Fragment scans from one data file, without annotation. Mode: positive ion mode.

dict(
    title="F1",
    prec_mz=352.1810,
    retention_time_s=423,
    peaks=[(112.0373,45),(114.0902,42),(119.0838,43),(123.0795,97),(124.0019,66),(124.0747,76),(125.0586,64),(138.0153,18),(140.0356,20),(142.0855,37),(166.0864,13),(167.0683,34),(184.0948,34),(192.0679,15),(210.0744,100),(211.0768,13),(220.0952,16),(228.0843,34)]
)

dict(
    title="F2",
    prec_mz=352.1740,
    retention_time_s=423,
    peaks=[(107.0846,9),(112.0370,28),(114.0904,27),(121.0648,11),(122.0203,8),(123.0786,43),(124.0013,91),(124.0741,100),(125.0041,8),(125.0609,26),(138.0158,12),(140.0360,13),(142.0861,8),(149.0551,10),(164.0694,17),(167.0606,7),(167.0689,9),(184.0937,12)]
)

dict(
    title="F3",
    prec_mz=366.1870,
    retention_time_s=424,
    peaks=[(123.0795,35),(138.0173,43),(154.0486,10),(198.1113,29),(202.1064,13),(224.0905,100),(225.0931,15),(226.1040,9),(234.1112,88),(235.1141,15),(242.1009,54),(243.1032,7),(244.1152,9),(252.1211,5),(270.0953,9),(320.1835,57),(321.1862,11),(366.1892,13)]
)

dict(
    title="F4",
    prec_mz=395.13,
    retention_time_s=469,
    peaks=[(167.0351,100),(168.0381,7),(353.1066,8),(367.1210,78),(368.1254,20),(380.0887,5)]
)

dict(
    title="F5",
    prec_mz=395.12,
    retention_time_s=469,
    peaks=[(167.0354,100),(168.0365,9),(173.0985,6),(201.0928,57),(202.0978,4),(229.0866,9),(323.0942,7),(324.1021,10),(339.1271,7),(352.0985,5),(353.1036,5),(367.1215,46),(368.1238,8),(380.0900,6),(395.1164,9)]
)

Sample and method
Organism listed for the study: Fungi
Instrument: Xevo G2-S QTof
Sample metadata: extract: ethyl acetate (100%), C18 solid phase extraction; material: fungal culture extract; method: Xevo G2-S QTof, reverse phase C18, ESI positive; medium: solid medium
Project: Fungi from Brazilian Amazon
Keywords: Brazilian, Amazon
